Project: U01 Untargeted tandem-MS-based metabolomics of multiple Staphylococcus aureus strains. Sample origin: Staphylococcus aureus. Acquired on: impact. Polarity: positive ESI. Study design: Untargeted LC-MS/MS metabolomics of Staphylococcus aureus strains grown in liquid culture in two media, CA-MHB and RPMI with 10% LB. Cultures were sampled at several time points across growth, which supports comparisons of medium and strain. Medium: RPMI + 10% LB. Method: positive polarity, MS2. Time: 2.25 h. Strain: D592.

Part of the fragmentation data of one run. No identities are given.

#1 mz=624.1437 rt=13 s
191.074,5
226.950,4
477.988,5
540.007,12
622.028,100

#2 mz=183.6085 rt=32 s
83.054,5
91.055,14
92.055,5
93.043,19
95.047,6
107.044,5
110.069,100
111.069,9
136.075,14
137.067,5
156.077,6

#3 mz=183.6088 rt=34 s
83.059,11
91.054,15
93.043,21
94.048,6
95.051,7
103.051,5
110.071,100
111.071,5
119.048,8
123.041,6

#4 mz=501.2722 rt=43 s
86.095,8
157.133,46
158.135,6
167.086,6
184.103,9
185.127,31
195.077,9
203.102,100
204.108,9
212.104,10
213.096,4
228.138,8
241.082,23
254.148,4
256.128,4
282.134,5
283.092,27
284.093,5
299.169,12
300.119,17
317.143,15
441.191,5

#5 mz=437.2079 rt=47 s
110.069,31
136.074,61
137.075,5
156.074,55
203.102,100
204.104,8
207.112,22

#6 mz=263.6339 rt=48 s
83.061,4
84.044,11
84.082,4
93.042,10
110.068,100
111.074,6
143.117,10
209.101,13
227.112,22
228.126,4
251.158,4

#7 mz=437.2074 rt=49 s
86.100,5
110.073,34
111.077,5
119.050,5
136.075,75
136.137,5
137.074,12
141.071,4
156.076,49
203.103,100
204.080,5
204.104,25
207.119,19
208.122,7
226.095,5
391.218,6

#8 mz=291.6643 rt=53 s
83.058,4
84.043,14
84.078,19
99.025,4
111.091,9
112.078,5
116.065,5
128.076,6
129.066,13
129.101,100
130.099,9
131.050,4
139.083,10
157.061,5
159.091,4
165.135,8
177.104,7
190.128,5
195.109,26
209.131,6
211.041,5
215.133,44
216.145,6
222.121,15
223.064,7
226.146,7
236.141,7
239.148,7
240.096,12
240.133,40
241.123,5
242.144,4
242.200,5
254.145,9
258.139,6
280.109,5

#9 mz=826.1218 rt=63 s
188.069,34
189.072,5
205.096,11
622.031,100
623.035,13

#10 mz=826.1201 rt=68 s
188.070,39
189.072,4
205.094,9
622.034,100
623.036,14

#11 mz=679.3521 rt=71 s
110.069,13
147.076,8
155.091,21
158.091,5
186.085,9
221.102,4
227.094,5
238.131,4
244.128,51
245.124,4
248.116,4
249.096,21
266.125,51
267.128,8
271.180,5
288.106,6
299.163,13
305.136,10
323.145,29
324.149,7
373.197,7
408.238,36
409.234,10
436.229,92
437.232,21
441.232,6
542.296,5
661.337,5
662.321,4
679.359,100

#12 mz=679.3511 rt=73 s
110.069,18
147.077,11
155.091,17
186.088,8
227.098,7
244.126,38
245.138,7
248.108,4
249.093,7
262.136,4
263.127,4
266.120,56
267.128,13
271.176,8
281.152,4
288.112,9
299.163,13
305.132,21
306.125,4
306.146,5
323.142,34
324.142,9
373.192,6
391.207,5
408.168,5
408.238,28
409.235,6
414.235,6
436.224,69
437.229,26
533.277,6
622.022,13
644.324,5
661.364,5
662.335,6
679.360,100

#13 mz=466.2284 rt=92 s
125.033,5
126.061,5
128.103,8
129.070,6
130.054,8
131.125,5
140.062,7
150.057,5
169.058,8
173.126,17
180.115,4
182.053,4
195.079,5
216.157,5
239.103,6
241.115,15
249.077,5
263.129,5
265.088,4
266.113,12
277.115,5
292.162,7
293.175,7
306.136,5
309.146,5
316.151,4
321.097,6
338.163,46
339.162,7
391.205,6
400.104,6
421.211,23
422.196,8
436.207,6
449.211,13
466.230,100

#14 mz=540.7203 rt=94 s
102.055,13
130.049,24
141.099,8
147.071,12
148.078,8
156.096,11
181.059,15
183.111,15
185.053,22
185.101,6
189.082,17
199.070,18
201.077,6
201.120,100
202.120,29
210.060,7
211.080,6
213.085,6
227.068,19
229.129,12
230.121,8
231.096,10
245.080,16
256.087,6
262.103,29
274.096,8
278.075,7
284.113,8
286.096,10
342.172,7
346.127,9
355.152,14
371.118,7
408.153,7
433.135,6
484.206,10

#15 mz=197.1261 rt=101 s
98.044,5
100.073,13
109.096,5
110.055,8
112.026,4
124.113,22
125.110,4
126.073,5
137.043,6
141.133,11
152.105,7
153.061,13
154.073,100
155.075,12
169.134,10
170.120,6
179.118,4
180.094,15
197.126,35

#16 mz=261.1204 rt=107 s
91.048,11
107.048,100
113.069,12
114.057,4
119.046,5
121.065,5
125.065,4
136.076,40
137.080,7
146.060,6
147.041,8
153.061,9
154.072,28
155.077,8
188.108,16
233.131,10
261.120,9

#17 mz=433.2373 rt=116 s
138.051,15
150.049,7
192.079,4
235.104,20
239.135,25
240.137,5
308.144,4
320.192,5
335.098,4
336.187,100
337.188,12
405.255,8

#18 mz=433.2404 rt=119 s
87.032,8
98.064,10
121.038,11
126.060,11
129.106,8
130.082,12
138.052,41
150.059,11
159.093,12
165.062,10
185.104,8
193.091,11
195.080,8
204.097,11
205.070,9
217.070,9
218.014,9
235.064,9
235.103,42
236.096,12
239.138,33
240.147,19
241.180,11
244.169,8
247.114,23
317.100,13
319.243,8
325.185,8
336.184,100
336.252,12
337.186,53
349.084,9
405.231,17
419.174,8

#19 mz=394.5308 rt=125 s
86.091,9
98.031,10
102.055,9
110.069,100
129.101,33
130.049,42
132.080,9
136.072,12
146.104,8
148.057,21
157.089,12
178.136,41
179.139,11
187.106,24
199.069,11
199.101,10
203.100,11
222.121,10
223.152,85
224.151,8
226.120,10
227.063,16
233.137,9
240.151,17
250.157,13
251.153,25
252.158,12
301.167,10
309.674,9
310.168,11
340.682,8
355.152,10
361.203,32
362.201,19
376.186,21
377.715,8

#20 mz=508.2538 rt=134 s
93.041,6
110.069,100
112.082,5
138.063,5
147.063,6
156.080,7
166.070,7
167.062,6
169.061,6
170.055,5
181.106,4
209.095,23
211.094,8
223.153,12
227.114,74
228.113,9
245.011,5
254.144,9
259.100,8
264.147,5
265.107,5
279.130,9
310.169,9
357.187,5
365.396,6
391.150,7
391.207,39
392.195,9
419.164,7
419.204,28
420.194,7
426.085,6
437.216,10
490.235,14
491.260,6
508.257,55

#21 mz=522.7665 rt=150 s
84.073,10
86.092,14
110.067,10
129.103,26
130.044,9
131.123,14
148.062,19
157.099,24
185.090,29
195.110,11
217.082,13
225.121,15
227.053,12
235.090,50
239.152,29
240.135,30
242.146,26
245.078,15
314.135,15
332.142,100
333.145,16
343.189,11
356.173,11
373.180,19
374.175,11
391.715,9
392.213,11
444.244,10
470.219,11
472.237,31
483.207,17
483.248,13
484.194,15
484.240,12
499.285,9
500.240,9

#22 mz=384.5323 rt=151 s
84.042,7
101.068,12
110.070,100
155.091,62
156.098,6
166.063,7
181.095,9
183.148,13
199.107,7
202.108,6
207.122,22
208.103,13
209.089,8
211.142,5
217.117,23
219.109,8
221.103,13
228.113,6
235.117,34
237.122,17
248.109,9
249.099,32
250.099,6
252.141,10
259.134,40
266.123,83
267.124,18
296.158,13
300.144,15
301.155,9
315.154,22
318.162,6
328.135,7
345.164,17
346.147,6
363.181,38

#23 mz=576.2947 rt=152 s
110.071,25
120.077,6
126.056,6
155.090,14
183.163,5
195.110,5
201.115,5
207.125,5
209.090,7
217.114,65
218.118,10
226.120,6
235.117,31
236.112,5
245.125,9
249.095,10
259.128,10
266.122,36
267.126,5
296.152,5
314.166,100
315.168,22
331.154,13
335.184,6
363.170,32
364.187,5
391.167,7
405.722,10
406.221,5
419.718,16
420.208,7
428.213,25
429.203,7
500.234,17
573.309,12
576.300,6

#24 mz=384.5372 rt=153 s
84.043,10
101.069,13
110.068,100
111.068,7
155.089,53
166.060,7
176.082,5
180.109,5
181.093,6
183.146,13
191.076,7
199.111,5
202.106,5
207.118,19
208.110,8
209.090,8
217.113,18
219.106,9
235.115,30
236.121,5
237.122,15
248.109,6
249.095,26
251.126,6
259.132,30
266.119,63
267.118,7
296.169,6
300.138,8
301.143,5
315.145,9
318.154,5
328.136,6
345.157,6
346.172,5
363.173,25

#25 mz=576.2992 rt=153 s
101.073,10
110.070,18
120.084,7
126.050,10
129.096,6
155.090,27
166.059,7
183.151,7
195.112,10
207.124,14
209.085,7
217.116,96
218.115,17
226.119,9
235.116,40
245.129,10
249.091,11
259.130,15
266.127,45
267.119,8
314.165,100
315.157,28
315.181,22
331.162,15
363.166,47
364.181,10
405.716,7
419.719,14
428.211,18
429.212,9
474.181,7
500.206,8
500.240,8
500.269,10
545.325,7
573.321,15

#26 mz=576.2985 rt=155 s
110.067,15
126.051,6
155.089,14
183.144,7
195.108,7
207.122,9
217.115,93
218.119,14
226.113,8
235.116,36
236.118,5
245.129,8
249.096,10
259.130,13
266.122,41
267.124,7
314.169,100
315.168,19
331.156,11
339.202,8
345.161,5
363.173,33
363.673,5
364.173,6
391.171,7
405.720,8
419.720,10
420.223,6
428.212,21
468.247,5
500.237,19
501.237,5
517.269,5
545.316,5
573.318,13
574.324,6

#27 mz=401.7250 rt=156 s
84.081,26
115.082,9
129.099,39
130.047,37
130.101,7
136.072,57
137.079,7
147.073,49
155.119,20
169.130,12
172.141,11
181.130,36
182.123,19
182.153,9
183.108,15
183.144,31
200.137,13
202.119,8
219.148,11
227.103,26
233.126,39
234.123,10
244.127,100
245.122,11
247.142,10
261.122,21
264.165,13
269.188,7
271.219,8
281.192,43
282.189,16
297.198,9
299.203,46
368.259,7
378.245,9
396.257,13

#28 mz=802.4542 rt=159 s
147.070,9
215.134,6
217.118,5
227.097,4
244.129,100
245.133,20
261.120,9
299.198,12
299.215,13
368.260,4
396.271,7
407.195,10
460.247,5
504.247,53
505.254,10
531.316,7
559.336,20
560.333,10
576.308,5
603.302,8
656.374,4

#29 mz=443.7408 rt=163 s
110.068,9
129.101,15
155.098,8
166.063,13
167.071,5
181.133,5
195.073,5
196.068,5
201.125,12
207.124,10
208.106,8
209.095,9
211.127,5
213.123,7
215.137,6
217.118,64
218.110,5
218.129,7
235.119,100
236.118,11
247.116,5
266.119,6
267.125,6
273.166,16
276.109,8
287.165,7
294.119,13
295.123,6
314.165,20
315.166,10
328.207,5
339.203,8
363.174,37
364.191,12
391.178,14
392.159,8

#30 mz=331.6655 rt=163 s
84.041,6
84.076,9
85.087,4
86.088,6
110.071,39
120.083,4
129.098,6
130.052,10
136.071,6
138.062,7
142.121,6
149.054,6
166.062,7
173.126,6
175.086,4
176.081,23
177.084,9
186.171,5
187.146,10
195.088,13
201.109,4
204.075,6
213.127,6
219.134,9
221.104,81
222.107,11
223.080,10
223.158,5
244.124,5
249.097,100
250.107,17
272.169,4
278.123,6
306.122,60
307.129,11
318.150,4
